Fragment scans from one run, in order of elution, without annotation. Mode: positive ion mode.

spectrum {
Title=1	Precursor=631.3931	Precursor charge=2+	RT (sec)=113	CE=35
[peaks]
121.0645 : 25,
133.0857 : 75,
147.0804 : 25,
173.4546 : 45,
173.4641 : 66,
175.0963 : 15,
177.1120 : 38,
221.1382 : 18,
225.1273 : 39,
227.2004 : 100,
269.1546 : 15,
373.2168 : 18,
1140.6877 : 88,
1141.6881 : 17
}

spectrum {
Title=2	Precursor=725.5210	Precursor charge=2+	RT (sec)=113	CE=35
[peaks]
133.0857 : 100,
173.4611 : 60,
177.1120 : 62,
199.1253 : 9,
221.1384 : 26,
265.1645 : 10,
341.3421 : 19,
385.3682 : 12,
717.5095 : 15,
725.5203 : 10,
960.5969 : 9,
992.7310 : 8,
1004.6181 : 10,
1125.8318 : 8
}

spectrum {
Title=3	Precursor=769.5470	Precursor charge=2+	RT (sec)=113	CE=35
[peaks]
133.0858 : 100,
155.0988 : 13,
173.4537 : 12,
173.4626 : 56,
177.1121 : 64,
199.1255 : 14,
221.1382 : 25,
243.1514 : 13,
309.1893 : 12,
341.3423 : 24,
385.3682 : 13,
761.5343 : 14,
769.5450 : 20,
1212.8806 : 12
}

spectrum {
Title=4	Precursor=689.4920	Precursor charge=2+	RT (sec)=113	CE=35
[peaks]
133.0856 : 100,
134.0889 : 8,
173.4568 : 30,
173.4659 : 7,
177.1118 : 46,
215.2007 : 9,
221.1378 : 28,
259.2266 : 12,
265.1639 : 7,
283.1742 : 6,
309.1908 : 9,
353.2164 : 8,
547.3315 : 12,
673.4722 : 77
}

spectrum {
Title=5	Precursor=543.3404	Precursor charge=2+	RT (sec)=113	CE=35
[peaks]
105.0697 : 100,
121.0645 : 7,
133.0858 : 13,
147.0802 : 7,
147.3606 : 5,
149.0959 : 3,
173.4564 : 7,
177.1120 : 7,
225.1273 : 10,
269.1534 : 5,
860.5166 : 5,
947.5552 : 7,
964.5821 : 39,
965.5877 : 6
}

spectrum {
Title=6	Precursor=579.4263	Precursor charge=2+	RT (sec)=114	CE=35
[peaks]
117.0910 : 7,
133.0857 : 59,
157.3659 : 6,
173.4537 : 34,
173.4632 : 100,
177.1120 : 35,
184.0734 : 7,
199.1248 : 9,
219.2332 : 6,
221.1382 : 16,
243.1518 : 8,
271.6658 : 7,
299.3552 : 7,
317.0514 : 7
}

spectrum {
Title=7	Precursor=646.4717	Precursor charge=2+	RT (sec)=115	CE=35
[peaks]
117.0907 : 8,
133.0856 : 54,
173.4569 : 32,
173.4663 : 7,
177.1119 : 27,
199.1252 : 4,
221.1381 : 11,
259.2264 : 5,
283.1745 : 6,
309.1910 : 5,
353.2159 : 4,
503.3079 : 8,
629.4461 : 60,
646.4733 : 100
}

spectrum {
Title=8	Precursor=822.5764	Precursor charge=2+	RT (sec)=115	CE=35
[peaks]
147.3551 : 6,
173.4605 : 13,
175.0966 : 3,
177.1121 : 13,
184.0735 : 4,
215.2004 : 5,
221.1382 : 6,
259.2265 : 5,
309.1915 : 3,
313.3100 : 3,
397.2415 : 3,
679.4103 : 4,
805.5519 : 33,
822.5787 : 100
}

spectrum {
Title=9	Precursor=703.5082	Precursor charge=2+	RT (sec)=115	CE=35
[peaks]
133.0857 : 100,
147.3484 : 13,
147.3587 : 26,
173.4560 : 36,
173.4655 : 18,
177.1120 : 62,
199.1247 : 15,
221.1381 : 47,
265.1636 : 14,
309.1902 : 14,
341.3408 : 14,
385.3690 : 16,
686.5132 : 18,
916.5758 : 12
}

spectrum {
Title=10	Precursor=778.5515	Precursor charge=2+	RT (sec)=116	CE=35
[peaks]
133.0855 : 35,
173.4545 : 7,
173.4640 : 11,
177.1118 : 16,
215.2002 : 6,
221.1378 : 7,
259.2260 : 7,
265.1645 : 3,
283.1750 : 3,
309.1902 : 4,
353.2167 : 3,
635.3839 : 4,
761.5242 : 30,
778.5518 : 100
}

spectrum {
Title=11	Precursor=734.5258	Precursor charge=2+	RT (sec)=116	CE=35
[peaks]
131.0700 : 3,
133.0856 : 38,
161.1168 : 2,
173.4589 : 20,
177.1118 : 19,
215.2001 : 6,
221.1379 : 9,
259.2260 : 7,
265.1641 : 3,
309.1906 : 4,
353.2175 : 3,
591.3577 : 3,
717.4984 : 44,
734.5248 : 100
}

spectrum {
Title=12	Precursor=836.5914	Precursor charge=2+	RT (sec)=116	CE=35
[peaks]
173.4565 : 14,
173.4657 : 5,
175.0965 : 4,
177.1120 : 17,
221.1382 : 6,
265.1652 : 3,
273.2428 : 4,
283.1751 : 4,
309.1892 : 3,
353.2174 : 3,
679.4088 : 3,
819.5679 : 29,
836.5933 : 100,
1539.1981 : 3
}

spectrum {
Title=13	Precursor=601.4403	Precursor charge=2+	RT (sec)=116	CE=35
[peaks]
117.0907 : 6,
133.0857 : 68,
147.3497 : 5,
147.3599 : 9,
173.4627 : 17,
177.1119 : 31,
215.2003 : 10,
221.1385 : 10,
259.2264 : 16,
283.1749 : 7,
309.1900 : 6,
327.2010 : 6,
459.2816 : 11,
585.4206 : 100
}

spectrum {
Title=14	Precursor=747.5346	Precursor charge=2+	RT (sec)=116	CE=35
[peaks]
131.0701 : 7,
133.0857 : 100,
173.4590 : 46,
177.1120 : 46,
221.1379 : 21,
229.2162 : 11,
273.2425 : 13,
283.1746 : 8,
327.2014 : 9,
341.3417 : 9,
353.2168 : 7,
397.2444 : 8,
591.3604 : 8,
731.5153 : 82
}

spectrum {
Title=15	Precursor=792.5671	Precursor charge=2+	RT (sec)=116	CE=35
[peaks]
133.0857 : 34,
173.4615 : 11,
175.0963 : 3,
177.1119 : 17,
221.1382 : 9,
229.2158 : 5,
265.1634 : 2,
273.2420 : 5,
283.1750 : 3,
309.1907 : 4,
397.2426 : 2,
635.3862 : 4,
775.5410 : 32,
792.5674 : 100
}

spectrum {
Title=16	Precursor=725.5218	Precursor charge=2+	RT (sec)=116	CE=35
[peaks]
133.0857 : 100,
147.3531 : 12,
147.3637 : 13,
173.4596 : 31,
177.1119 : 53,
199.1257 : 10,
221.1381 : 28,
243.1513 : 12,
251.6648 : 10,
341.3416 : 21,
385.3679 : 10,
717.0082 : 11,
717.5071 : 11,
725.5208 : 17
}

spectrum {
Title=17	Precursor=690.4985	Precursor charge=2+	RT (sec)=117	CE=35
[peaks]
133.0856 : 51,
173.4567 : 15,
173.4661 : 5,
177.1118 : 25,
215.2003 : 6,
221.1380 : 7,
259.2264 : 7,
265.1645 : 4,
283.1742 : 3,
309.1904 : 5,
547.3322 : 7,
629.4486 : 3,
673.4725 : 54,
690.4993 : 100
}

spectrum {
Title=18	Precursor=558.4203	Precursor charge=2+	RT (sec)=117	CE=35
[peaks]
117.0906 : 6,
133.0856 : 57,
147.3547 : 4,
173.4559 : 7,
177.1119 : 24,
215.2002 : 9,
221.1382 : 9,
259.2265 : 10,
327.2007 : 4,
383.2427 : 5,
415.2538 : 19,
505.3530 : 4,
541.3943 : 100,
558.4206 : 67
}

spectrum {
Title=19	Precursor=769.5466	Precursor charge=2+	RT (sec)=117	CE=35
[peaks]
133.0857 : 100,
173.4574 : 35,
177.1120 : 44,
178.1154 : 9,
199.1251 : 11,
221.1383 : 15,
265.1641 : 11,
283.1750 : 10,
341.3412 : 14,
385.3676 : 9,
769.5449 : 12,
960.5900 : 11,
1256.9109 : 11,
1301.9331 : 9
}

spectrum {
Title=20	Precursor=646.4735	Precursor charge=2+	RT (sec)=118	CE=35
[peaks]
117.0906 : 7,
133.0856 : 46,
173.4577 : 12,
177.1118 : 26,
215.2002 : 7,
221.1381 : 10,
259.2264 : 11,
265.1638 : 4,
283.1746 : 3,
309.1901 : 6,
353.2173 : 3,
503.3065 : 12,
629.4463 : 71,
646.4732 : 100
}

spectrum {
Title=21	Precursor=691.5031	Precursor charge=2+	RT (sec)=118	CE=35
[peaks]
133.0857 : 34,
134.0890 : 6,
173.4590 : 22,
177.1121 : 14,
215.2002 : 5,
221.1380 : 3,
259.2267 : 3,
260.2313 : 3,
265.1638 : 3,
357.1474 : 7,
371.1636 : 4,
548.3354 : 4,
674.4770 : 53,
691.5039 : 100
}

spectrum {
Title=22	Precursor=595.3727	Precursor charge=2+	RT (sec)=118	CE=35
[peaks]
131.0854 : 11,
133.0857 : 42,
173.4599 : 40,
177.1121 : 11,
225.1274 : 17,
251.1429 : 22,
329.1899 : 18,
373.2173 : 11,
595.3810 : 14,
947.5575 : 8,
964.5829 : 23,
1051.6188 : 19,
1068.6465 : 100,
1069.6500 : 16
}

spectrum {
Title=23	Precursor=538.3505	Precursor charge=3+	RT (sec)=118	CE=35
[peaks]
147.3594 : 3,
173.4593 : 6,
177.1120 : 3,
184.0733 : 84,
520.3394 : 35,
538.3497 : 100
}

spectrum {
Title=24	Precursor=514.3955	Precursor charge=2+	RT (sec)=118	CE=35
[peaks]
117.0908 : 3,
133.0858 : 42,
173.4629 : 11,
177.1120 : 22,
215.2005 : 8,
221.1383 : 7,
259.2267 : 11,
283.1750 : 6,
327.2013 : 5,
371.2284 : 25,
453.3427 : 4,
497.3690 : 100,
514.3954 : 37
}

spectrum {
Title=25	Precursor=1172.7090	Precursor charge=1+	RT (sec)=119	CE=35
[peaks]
133.0860 : 65,
179.0045 : 31,
179.0193 : 29,
231.0414 : 27,
251.1427 : 100,
309.8847 : 36,
329.1901 : 51,
477.2776 : 65,
547.8021 : 33,
641.6814 : 33,
1172.7024 : 99
}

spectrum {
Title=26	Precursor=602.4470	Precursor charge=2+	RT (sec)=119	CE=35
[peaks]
117.0907 : 6,
131.0701 : 4,
133.0857 : 66,
161.1174 : 3,
173.4619 : 20,
177.1120 : 24,
215.2004 : 11,
221.1383 : 10,
259.2267 : 12,
371.2265 : 4,
459.2807 : 18,
541.3958 : 4,
585.4207 : 95,
602.4470 : 100
}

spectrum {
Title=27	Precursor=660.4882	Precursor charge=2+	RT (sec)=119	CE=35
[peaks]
117.0907 : 9,
131.0701 : 5,
133.0856 : 55,
173.4601 : 25,
175.0965 : 4,
177.1119 : 27,
221.1380 : 15,
229.2161 : 6,
265.1640 : 4,
273.2423 : 6,
283.1743 : 4,
503.3056 : 8,
643.4622 : 59,
660.4887 : 100
}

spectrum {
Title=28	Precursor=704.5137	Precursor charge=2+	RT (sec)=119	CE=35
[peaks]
133.0857 : 63,
134.0892 : 5,
147.3556 : 9,
147.3667 : 5,
173.4551 : 10,
173.4644 : 8,
177.1120 : 26,
221.1381 : 9,
229.2160 : 6,
273.2424 : 10,
309.1915 : 7,
547.3322 : 7,
687.4892 : 55,
704.5157 : 100
}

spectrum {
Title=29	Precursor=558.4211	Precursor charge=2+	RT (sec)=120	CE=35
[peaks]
117.0907 : 6,
133.0856 : 54,
147.3619 : 5,
173.4591 : 12,
177.1119 : 28,
215.2005 : 11,
221.1382 : 11,
259.2263 : 10,
283.1749 : 6,
415.2543 : 21,
453.3426 : 4,
497.3683 : 5,
541.3945 : 100,
558.4208 : 70
}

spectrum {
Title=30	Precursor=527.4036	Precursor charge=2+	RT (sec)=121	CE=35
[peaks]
117.0906 : 7,
133.0855 : 63,
134.0891 : 3,
173.4572 : 16,
177.1117 : 29,
221.1380 : 13,
229.2159 : 5,
239.1481 : 5,
273.2421 : 10,
283.1744 : 6,
327.2012 : 6,
371.2279 : 27,
467.3583 : 3,
511.3835 : 100
}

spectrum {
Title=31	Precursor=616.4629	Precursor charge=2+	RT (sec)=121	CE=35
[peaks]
117.0907 : 7,
133.0856 : 64,
173.4562 : 11,
173.4656 : 5,
177.1119 : 26,
221.1381 : 12,
229.2160 : 6,
265.1647 : 5,
273.2421 : 11,
283.1745 : 4,
415.2538 : 4,
459.2802 : 16,
599.4360 : 89,
616.4626 : 100
}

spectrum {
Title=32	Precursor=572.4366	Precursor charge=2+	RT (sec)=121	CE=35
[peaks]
117.0908 : 8,
133.0858 : 60,
173.4602 : 11,
177.1120 : 26,
221.1383 : 11,
229.2162 : 7,
273.2425 : 12,
283.1747 : 4,
309.1908 : 4,
371.2281 : 5,
415.2546 : 22,
511.3850 : 5,
555.4102 : 100,
572.4367 : 83
}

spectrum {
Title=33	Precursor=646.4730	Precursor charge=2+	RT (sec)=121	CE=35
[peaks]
117.0907 : 11,
133.0857 : 77,
147.3616 : 11,
173.4609 : 27,
177.1120 : 44,
215.2001 : 10,
221.1384 : 18,
259.2269 : 9,
265.1646 : 8,
283.1751 : 7,
503.3081 : 9,
629.4468 : 69,
637.4526 : 8,
646.4740 : 100
}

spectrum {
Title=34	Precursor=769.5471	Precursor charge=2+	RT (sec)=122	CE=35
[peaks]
131.0700 : 9,
133.0857 : 100,
173.4569 : 19,
175.0963 : 9,
177.1120 : 45,
199.1250 : 15,
221.1383 : 24,
265.1642 : 11,
341.3412 : 19,
353.2177 : 9,
385.3680 : 10,
761.5358 : 12,
769.5456 : 11,
1048.6527 : 8
}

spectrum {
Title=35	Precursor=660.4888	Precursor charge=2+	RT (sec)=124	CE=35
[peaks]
117.0906 : 9,
133.0856 : 64,
147.3578 : 6,
173.4634 : 8,
177.1119 : 31,
221.1380 : 13,
229.2157 : 7,
265.1639 : 6,
273.2424 : 8,
283.1750 : 5,
309.1899 : 6,
503.3068 : 13,
643.4622 : 62,
660.4887 : 100
}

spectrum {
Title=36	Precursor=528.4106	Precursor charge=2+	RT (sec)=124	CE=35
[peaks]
133.0856 : 49,
173.4628 : 10,
177.1119 : 20,
221.1382 : 8,
229.2159 : 7,
273.2418 : 8,
283.1748 : 6,
327.2013 : 5,
371.2279 : 24,
467.3574 : 3,
511.3840 : 100,
528.4105 : 49
}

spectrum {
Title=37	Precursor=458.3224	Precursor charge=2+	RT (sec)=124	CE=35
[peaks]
121.0645 : 82,
133.0856 : 91,
165.0908 : 34,
173.4551 : 58,
173.4647 : 47,
177.1118 : 34,
209.1165 : 22,
221.1383 : 27,
247.2058 : 29,
291.2316 : 33,
378.3576 : 23,
458.3186 : 34,
755.4449 : 38,
772.4669 : 100
}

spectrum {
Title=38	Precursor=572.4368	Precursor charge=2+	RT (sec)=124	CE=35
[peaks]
117.0907 : 9,
133.0855 : 67,
173.4591 : 23,
177.1118 : 29,
221.1380 : 8,
229.2160 : 9,
273.2419 : 15,
283.1756 : 4,
371.2312 : 4,
415.2544 : 23,
511.3843 : 4,
555.4095 : 100,
572.4363 : 77
}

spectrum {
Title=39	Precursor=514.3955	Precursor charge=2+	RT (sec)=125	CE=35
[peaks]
117.0908 : 5,
133.0856 : 83,
173.4542 : 6,
173.4637 : 11,
177.1119 : 28,
215.2003 : 12,
221.1382 : 7,
259.2265 : 11,
283.1750 : 8,
327.2014 : 5,
371.2282 : 29,
479.3367 : 9,
497.3687 : 100,
514.3954 : 43
}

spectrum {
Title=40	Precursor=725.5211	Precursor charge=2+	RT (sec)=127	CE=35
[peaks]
133.0858 : 100,
173.4597 : 71,
177.1121 : 61,
199.1251 : 9,
221.1383 : 30,
309.1910 : 12,
341.3410 : 18,
385.1794 : 9,
385.3676 : 12,
397.2435 : 10,
578.9427 : 10,
725.5164 : 33,
894.8773 : 9,
1125.8228 : 11
}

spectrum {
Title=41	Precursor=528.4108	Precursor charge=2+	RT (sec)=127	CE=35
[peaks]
133.0857 : 54,
173.4552 : 8,
173.4645 : 6,
177.1119 : 26,
221.1385 : 6,
229.2161 : 11,
273.2422 : 11,
283.1748 : 4,
327.2012 : 5,
371.2281 : 26,
423.3323 : 3,
467.3572 : 7,
511.3843 : 100,
528.4106 : 50
}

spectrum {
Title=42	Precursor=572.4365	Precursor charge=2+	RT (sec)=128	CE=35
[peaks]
131.0701 : 7,
133.0858 : 69,
173.4572 : 75,
173.4663 : 12,
177.1121 : 38,
229.2163 : 12,
273.2423 : 14,
283.1750 : 7,
336.7353 : 8,
415.2543 : 18,
534.1466 : 8,
555.4101 : 100,
572.4372 : 76,
768.4538 : 8
}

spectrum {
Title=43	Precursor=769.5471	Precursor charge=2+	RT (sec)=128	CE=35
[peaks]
133.0858 : 100,
147.3430 : 12,
147.3528 : 26,
147.3634 : 21,
147.3728 : 14,
173.4589 : 73,
177.1122 : 55,
221.1383 : 15,
341.3432 : 13,
385.3667 : 12,
761.5328 : 16,
769.5425 : 21,
961.5956 : 14,
1293.5641 : 13
}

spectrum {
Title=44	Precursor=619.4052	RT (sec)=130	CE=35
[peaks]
136.0196 : 85,
175.9812 : 100,
202.0273 : 88,
266.0528 : 82,
352.2546 : 80,
415.4193 : 86,
425.4891 : 99,
565.4785 : 99
}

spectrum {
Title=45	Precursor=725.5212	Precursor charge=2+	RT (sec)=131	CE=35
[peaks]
131.0702 : 11,
133.0858 : 100,
173.4555 : 63,
173.4650 : 45,
177.1120 : 44,
199.1252 : 19,
221.1385 : 28,
226.6326 : 11,
309.1894 : 12,
341.3427 : 19,
353.2182 : 11,
516.8389 : 11,
725.5199 : 15,
897.9346 : 11
}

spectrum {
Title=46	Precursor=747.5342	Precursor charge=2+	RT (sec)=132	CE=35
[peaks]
133.0857 : 46,
173.4613 : 100,
177.1121 : 28,
199.1250 : 16,
221.1384 : 28,
221.1496 : 8,
281.5728 : 8,
309.1917 : 11,
385.3680 : 11,
470.7664 : 9,
689.7513 : 8,
725.8906 : 8,
899.5511 : 10,
1092.6655 : 10
}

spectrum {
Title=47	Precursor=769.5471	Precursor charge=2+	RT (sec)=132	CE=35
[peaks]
133.0858 : 89,
147.3337 : 16,
147.3438 : 20,
147.3531 : 49,
147.3633 : 30,
147.3741 : 20,
173.4582 : 100,
177.1121 : 36,
221.1380 : 32,
294.1155 : 16,
704.7332 : 16,
766.8300 : 16,
908.9968 : 16,
1476.0104 : 19
}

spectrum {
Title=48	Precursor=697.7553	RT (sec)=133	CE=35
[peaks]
326.3781 : 100
}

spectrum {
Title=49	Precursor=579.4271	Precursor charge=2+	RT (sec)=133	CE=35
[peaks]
117.0908 : 14,
133.0857 : 100,
147.3443 : 10,
147.3541 : 17,
147.3639 : 13,
173.4579 : 36,
177.1119 : 43,
199.1251 : 14,
221.1382 : 25,
283.1755 : 10,
313.3108 : 10,
357.3374 : 9,
740.4640 : 10,
784.4874 : 10
}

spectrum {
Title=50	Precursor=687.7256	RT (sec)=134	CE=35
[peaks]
326.3781 : 100
}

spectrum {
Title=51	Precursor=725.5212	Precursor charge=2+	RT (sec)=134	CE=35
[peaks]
133.0858 : 100,
173.4541 : 21,
173.4638 : 41,
177.1121 : 50,
199.1249 : 12,
221.1383 : 27,
309.1892 : 9,
341.3412 : 12,
385.3680 : 14,
717.0060 : 11,
725.5204 : 15,
1004.6193 : 11,
1125.8229 : 11,
1168.8517 : 9
}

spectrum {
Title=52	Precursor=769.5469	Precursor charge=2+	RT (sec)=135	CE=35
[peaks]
131.0704 : 8,
133.0858 : 100,
173.4617 : 56,
175.0965 : 7,
177.1121 : 49,
199.1255 : 11,
221.1385 : 29,
265.1645 : 15,
283.1750 : 9,
341.3416 : 16,
761.5356 : 11,
769.5487 : 12,
961.5907 : 8,
1168.8486 : 8
}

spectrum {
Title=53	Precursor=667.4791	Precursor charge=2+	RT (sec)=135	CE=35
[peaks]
133.0858 : 100,
173.4617 : 79,
177.1121 : 49,
178.1157 : 13,
184.0733 : 20,
221.1388 : 25,
266.9456 : 11,
321.0035 : 12,
487.1378 : 16,
487.4361 : 11,
659.1855 : 11,
829.5260 : 12,
899.5400 : 13,
1009.7491 : 16
}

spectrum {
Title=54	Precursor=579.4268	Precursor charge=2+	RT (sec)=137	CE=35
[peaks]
117.0908 : 15,
133.0857 : 100,
173.4541 : 21,
173.4637 : 42,
177.1120 : 52,
199.1253 : 18,
221.1384 : 34,
309.1901 : 10,
313.3103 : 14,
357.3365 : 11,
450.2752 : 14,
635.3843 : 13,
679.4095 : 11,
723.4346 : 12
}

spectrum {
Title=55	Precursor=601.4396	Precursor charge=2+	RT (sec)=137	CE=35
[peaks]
117.0906 : 11,
133.0858 : 100,
134.0892 : 14,
173.4594 : 45,
177.1120 : 45,
178.1150 : 11,
199.1254 : 8,
221.1384 : 23,
283.1748 : 7,
417.2589 : 8,
585.4449 : 15,
680.4192 : 7,
829.5177 : 7,
1009.7437 : 9
}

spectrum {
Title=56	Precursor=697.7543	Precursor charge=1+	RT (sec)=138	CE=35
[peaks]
326.3781 : 100
}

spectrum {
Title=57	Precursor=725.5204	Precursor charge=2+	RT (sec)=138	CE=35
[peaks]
133.0857 : 100,
134.0892 : 11,
173.4567 : 65,
173.4668 : 19,
177.1119 : 31,
199.1250 : 14,
221.1384 : 25,
222.1417 : 9,
341.3425 : 11,
385.3690 : 12,
717.5085 : 10,
900.5532 : 10,
903.6895 : 8,
1126.8367 : 10
}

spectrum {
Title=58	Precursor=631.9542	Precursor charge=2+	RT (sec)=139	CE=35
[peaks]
133.0858 : 54,
160.5740 : 14,
165.4138 : 14,
173.4551 : 100,
173.4648 : 88,
177.1119 : 36,
205.7507 : 16,
221.1377 : 16,
313.2747 : 17,
395.9765 : 18,
508.3708 : 26,
564.5914 : 15,
613.4813 : 28,
1139.0193 : 17
}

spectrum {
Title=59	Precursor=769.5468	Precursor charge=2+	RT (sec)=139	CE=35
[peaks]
133.0857 : 100,
173.4566 : 54,
173.4658 : 15,
175.0964 : 11,
177.1121 : 48,
199.1249 : 10,
221.1382 : 34,
229.6516 : 11,
341.3411 : 10,
761.5351 : 14,
769.5482 : 13,
899.5492 : 10,
1048.6454 : 10,
1212.8734 : 11
}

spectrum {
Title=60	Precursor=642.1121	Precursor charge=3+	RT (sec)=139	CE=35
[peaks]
173.4619 : 85,
177.1121 : 100,
199.1247 : 17,
221.1383 : 62,
229.6519 : 16,
241.2165 : 33,
283.1748 : 21,
343.2220 : 57,
353.2171 : 17,
357.3364 : 23,
381.2169 : 15,
429.2289 : 15,
488.0938 : 17,
888.1171 : 19
}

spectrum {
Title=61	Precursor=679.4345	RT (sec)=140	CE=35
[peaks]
87.0438 : 18,
88.0833 : 20,
89.0596 : 44,
121.8949 : 22,
133.0856 : 18,
184.0732 : 51,
214.1457 : 21,
227.2009 : 31,
232.1370 : 20,
381.3918 : 23,
662.4628 : 23,
679.4334 : 100
}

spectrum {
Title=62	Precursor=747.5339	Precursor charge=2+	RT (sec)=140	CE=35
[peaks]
133.0858 : 55,
173.4579 : 100,
177.1121 : 31,
221.1384 : 16,
324.3656 : 10,
500.9718 : 10,
503.3559 : 10,
641.7462 : 10,
730.5381 : 14,
731.5043 : 14,
765.8936 : 10,
1049.0322 : 12,
1168.8623 : 11,
1175.8932 : 11
}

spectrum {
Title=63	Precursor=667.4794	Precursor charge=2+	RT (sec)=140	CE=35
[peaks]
133.0858 : 97,
147.3455 : 16,
147.3558 : 43,
147.3654 : 21,
147.3759 : 21,
173.4614 : 100,
177.1120 : 35,
200.5217 : 15,
221.1383 : 35,
265.1646 : 18,
570.0546 : 15,
719.8661 : 16,
767.1697 : 16,
960.5986 : 23
}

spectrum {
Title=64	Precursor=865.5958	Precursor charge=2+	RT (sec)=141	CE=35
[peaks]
147.3542 : 77,
147.3651 : 44,
147.3739 : 41,
173.4555 : 98,
173.4650 : 72,
177.1121 : 73,
184.0732 : 100,
221.1383 : 58,
357.3359 : 35,
403.2444 : 28,
603.6888 : 26,
622.8391 : 28,
996.7731 : 27,
1096.7772 : 33
}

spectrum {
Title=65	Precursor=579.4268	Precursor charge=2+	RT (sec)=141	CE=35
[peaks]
117.0907 : 14,
133.0858 : 100,
173.4541 : 28,
173.4635 : 54,
177.1121 : 65,
184.0735 : 22,
221.1384 : 21,
283.1750 : 12,
313.3103 : 16,
478.2634 : 11,
534.2894 : 15,
570.9118 : 13,
696.4367 : 11,
920.6772 : 12
}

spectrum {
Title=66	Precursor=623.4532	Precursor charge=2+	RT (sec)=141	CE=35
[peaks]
117.0911 : 19,
133.0858 : 100,
147.3453 : 16,
147.3560 : 33,
147.3656 : 15,
173.4551 : 30,
173.4648 : 33,
177.1121 : 49,
184.0733 : 86,
199.1249 : 22,
221.1384 : 32,
330.9656 : 11,
615.9404 : 11,
732.7630 : 11
}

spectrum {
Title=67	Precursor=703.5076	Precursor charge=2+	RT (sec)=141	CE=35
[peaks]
133.0858 : 5,
173.4556 : 4,
688.4858 : 7,
705.4919 : 100
}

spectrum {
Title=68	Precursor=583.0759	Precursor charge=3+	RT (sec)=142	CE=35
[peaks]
147.3443 : 23,
147.3551 : 36,
147.3649 : 25,
147.3747 : 18,
155.0102 : 31,
173.4542 : 32,
173.4638 : 55,
177.1121 : 100,
184.0731 : 19,
199.6276 : 15,
221.1382 : 33,
341.3053 : 28,
371.2287 : 25,
635.3847 : 17
}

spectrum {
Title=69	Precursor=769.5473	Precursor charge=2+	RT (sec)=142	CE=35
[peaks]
131.0701 : 12,
133.0858 : 100,
173.4565 : 81,
173.4658 : 25,
177.1120 : 47,
221.1380 : 21,
284.3312 : 27,
285.3345 : 11,
341.3432 : 12,
406.5650 : 10,
769.5463 : 16,
1213.8818 : 13,
1297.9014 : 12,
1480.6101 : 11
}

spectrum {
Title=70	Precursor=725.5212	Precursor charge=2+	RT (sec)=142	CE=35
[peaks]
133.0858 : 68,
173.4585 : 100,
177.1120 : 28,
199.1258 : 12,
214.7823 : 7,
221.1384 : 19,
265.1636 : 12,
280.1109 : 7,
385.3697 : 8,
397.2440 : 10,
481.0427 : 9,
725.5204 : 15,
1004.6233 : 11,
1090.7432 : 7
}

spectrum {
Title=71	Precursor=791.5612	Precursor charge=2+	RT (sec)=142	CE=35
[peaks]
133.0857 : 100,
173.4546 : 44,
173.4643 : 52,
177.1118 : 32,
221.1380 : 19,
223.0805 : 11,
279.6358 : 12,
309.1902 : 12,
341.3419 : 15,
350.4547 : 11,
774.5657 : 13,
775.5349 : 17,
783.0479 : 12,
1146.6042 : 12
}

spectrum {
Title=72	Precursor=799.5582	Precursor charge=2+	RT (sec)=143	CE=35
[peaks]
133.0858 : 100,
147.3421 : 12,
147.3517 : 18,
147.3623 : 24,
147.3711 : 11,
173.4547 : 24,
173.4642 : 27,
177.1121 : 50,
199.1253 : 16,
221.1385 : 22,
313.3105 : 12,
357.3369 : 15,
791.5450 : 11,
799.5532 : 27
}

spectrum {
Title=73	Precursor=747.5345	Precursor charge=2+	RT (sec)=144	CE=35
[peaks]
133.0858 : 100,
173.4554 : 43,
173.4654 : 31,
177.1121 : 52,
184.0732 : 10,
221.1382 : 33,
283.1741 : 11,
341.3422 : 12,
730.5373 : 26,
731.5046 : 9,
739.0231 : 11,
739.5209 : 11,
916.5757 : 11,
1213.8746 : 10
}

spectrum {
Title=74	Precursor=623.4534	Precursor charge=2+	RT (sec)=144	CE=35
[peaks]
117.0907 : 22,
133.0857 : 100,
173.4547 : 75,
173.4644 : 80,
177.1121 : 73,
184.0732 : 34,
199.1248 : 20,
221.1382 : 33,
313.3111 : 23,
353.2181 : 17,
606.6168 : 14,
828.5212 : 15,
863.9050 : 15,
1212.3687 : 14
}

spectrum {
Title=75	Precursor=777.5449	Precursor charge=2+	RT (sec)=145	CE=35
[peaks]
133.0858 : 100,
134.0892 : 9,
147.3617 : 10,
173.4626 : 24,
177.1121 : 50,
221.1383 : 19,
265.1650 : 7,
309.1899 : 8,
313.3102 : 12,
353.2174 : 8,
629.1314 : 9,
769.5335 : 7,
1048.6432 : 7,
1228.8658 : 7
}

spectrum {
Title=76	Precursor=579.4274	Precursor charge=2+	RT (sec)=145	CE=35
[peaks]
133.0857 : 100,
173.4539 : 24,
173.4634 : 52,
177.1120 : 79,
184.0734 : 16,
199.1252 : 18,
221.1383 : 25,
419.1853 : 12,
449.1984 : 27,
450.2751 : 13,
478.2620 : 28,
534.2873 : 24,
876.6584 : 12,
920.6804 : 19
}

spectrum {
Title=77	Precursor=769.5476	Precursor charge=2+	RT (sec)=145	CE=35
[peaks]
133.0858 : 100,
173.4538 : 23,
173.4634 : 57,
177.1121 : 51,
221.1384 : 26,
251.6644 : 11,
265.1659 : 12,
309.1901 : 10,
341.3418 : 19,
385.3686 : 13,
397.2440 : 16,
761.5374 : 10,
769.5458 : 16,
1212.8748 : 14
}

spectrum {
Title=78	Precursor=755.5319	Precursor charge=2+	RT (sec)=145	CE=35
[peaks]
133.0858 : 100,
134.0892 : 8,
173.4566 : 28,
177.1121 : 50,
199.1254 : 11,
221.1383 : 25,
265.1646 : 7,
283.1751 : 9,
309.1902 : 8,
313.3102 : 11,
357.3368 : 11,
1049.6523 : 7,
1273.8960 : 8,
1317.9297 : 7
}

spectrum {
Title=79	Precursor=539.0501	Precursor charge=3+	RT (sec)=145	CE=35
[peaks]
155.0985 : 17,
173.4552 : 60,
173.4649 : 46,
177.1120 : 100,
184.0733 : 14,
199.1255 : 30,
221.1383 : 51,
221.6402 : 15,
243.1518 : 12,
313.3093 : 18,
314.3137 : 15,
327.2027 : 25,
371.5178 : 12,
394.5605 : 12
}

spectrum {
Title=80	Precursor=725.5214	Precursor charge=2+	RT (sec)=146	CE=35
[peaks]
131.0702 : 7,
133.0858 : 100,
134.0892 : 9,
173.4587 : 51,
175.0964 : 7,
177.1121 : 35,
199.1257 : 7,
221.1384 : 23,
353.2167 : 10,
385.3694 : 9,
725.5217 : 12,
916.5656 : 7,
1212.8859 : 9,
1256.8948 : 7
}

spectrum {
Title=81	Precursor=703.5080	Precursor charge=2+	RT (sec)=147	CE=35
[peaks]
133.0858 : 15,
147.3466 : 4,
147.3568 : 9,
147.3669 : 4,
173.4544 : 7,
173.4638 : 12,
177.1122 : 7,
184.0732 : 14,
221.1384 : 4,
283.1748 : 4,
476.4332 : 3,
688.4872 : 10,
705.4916 : 100,
1178.4086 : 4
}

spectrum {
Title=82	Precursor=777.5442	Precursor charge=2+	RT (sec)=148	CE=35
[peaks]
133.0857 : 100,
173.4566 : 80,
173.4657 : 20,
177.1120 : 58,
221.1383 : 19,
265.1645 : 15,
313.3102 : 17,
357.3358 : 15,
447.4143 : 13,
739.3577 : 14,
769.5358 : 15,
777.5520 : 44,
1048.6451 : 16,
1361.9558 : 14
}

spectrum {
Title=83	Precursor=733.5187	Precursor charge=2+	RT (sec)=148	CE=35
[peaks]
131.0702 : 8,
133.0857 : 100,
147.3423 : 8,
147.3527 : 17,
147.3626 : 12,
147.3811 : 8,
173.4609 : 43,
177.1119 : 34,
199.1254 : 8,
221.1381 : 16,
229.6516 : 7,
761.3117 : 7,
916.5721 : 8,
1229.8527 : 9
}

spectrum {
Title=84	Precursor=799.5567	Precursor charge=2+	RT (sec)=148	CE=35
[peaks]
133.0858 : 53,
142.6938 : 7,
173.4613 : 100,
177.1123 : 16,
205.8669 : 9,
221.1383 : 8,
236.6677 : 7,
351.5216 : 7,
395.6573 : 7,
420.8510 : 8,
485.2957 : 10,
799.5567 : 20,
1134.0774 : 7,
1134.2555 : 8
}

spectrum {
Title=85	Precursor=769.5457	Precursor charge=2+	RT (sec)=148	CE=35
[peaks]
133.0856 : 100,
134.0889 : 10,
173.4550 : 47,
173.4648 : 42,
173.5667 : 8,
177.1120 : 54,
181.8552 : 8,
188.6053 : 10,
221.1381 : 30,
288.2646 : 9,
341.3427 : 18,
385.3682 : 21,
536.0732 : 10,
769.5472 : 10
}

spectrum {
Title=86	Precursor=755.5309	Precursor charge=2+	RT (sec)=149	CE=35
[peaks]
133.0858 : 60,
164.4114 : 6,
173.4588 : 100,
177.1120 : 21,
219.1226 : 8,
221.1376 : 12,
251.2930 : 7,
257.3262 : 7,
313.3105 : 9,
334.9237 : 7,
376.2778 : 8,
410.1824 : 7,
1196.4882 : 8,
1289.7250 : 9
}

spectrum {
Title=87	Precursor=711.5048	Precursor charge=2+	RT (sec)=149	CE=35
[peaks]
133.0858 : 100,
134.0893 : 14,
173.4542 : 18,
173.4638 : 32,
175.0967 : 10,
177.1120 : 62,
221.1382 : 23,
265.1635 : 10,
313.3104 : 17,
357.3368 : 11,
703.4922 : 14,
1142.8212 : 10,
1185.8461 : 12,
1186.8555 : 12
}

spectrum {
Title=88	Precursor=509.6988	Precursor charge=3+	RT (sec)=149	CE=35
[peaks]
133.0858 : 11,
147.3607 : 5,
173.4631 : 8,
177.1122 : 8,
184.0733 : 100,
255.2320 : 5,
283.1744 : 3,
327.2894 : 4,
465.3793 : 3,
492.3449 : 13
}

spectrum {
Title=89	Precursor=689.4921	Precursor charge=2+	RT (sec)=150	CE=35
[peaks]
133.0856 : 100,
134.0889 : 8,
173.4624 : 23,
177.1119 : 43,
184.0729 : 8,
199.1249 : 8,
221.1381 : 21,
313.3099 : 14,
314.3127 : 8,
353.2173 : 9,
357.3364 : 9,
917.5710 : 8,
1097.7950 : 9,
1185.8429 : 8
}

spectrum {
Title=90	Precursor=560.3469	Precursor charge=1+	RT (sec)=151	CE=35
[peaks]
81.0696 : 4,
103.0752 : 11,
104.1067 : 7,
109.1009 : 3,
147.1011 : 6,
175.9361 : 3,
180.8467 : 4,
207.0869 : 9,
397.2603 : 3,
515.0897 : 4,
525.3782 : 7,
560.3458 : 100
}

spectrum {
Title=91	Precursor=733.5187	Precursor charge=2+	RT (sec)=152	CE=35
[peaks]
133.0857 : 100,
173.4545 : 27,
173.4639 : 36,
177.1120 : 58,
199.1248 : 15,
221.1382 : 27,
265.1646 : 14,
313.3098 : 16,
357.3372 : 14,
725.0052 : 14,
960.5945 : 14,
1096.7892 : 10,
1229.8674 : 11,
1273.8986 : 11
}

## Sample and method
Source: Homo sapiens
MS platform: Obitrap ID-X Tribrid
Study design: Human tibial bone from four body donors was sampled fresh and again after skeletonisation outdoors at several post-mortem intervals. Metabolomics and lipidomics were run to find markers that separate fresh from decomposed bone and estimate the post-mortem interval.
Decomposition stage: Fresh
Time: 2-10 days (fresh, pre-placement)
Clinical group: deceased body donor
Material: tibial bone
Method: reversed-phase C18, positive ESI, lipidomics
Study: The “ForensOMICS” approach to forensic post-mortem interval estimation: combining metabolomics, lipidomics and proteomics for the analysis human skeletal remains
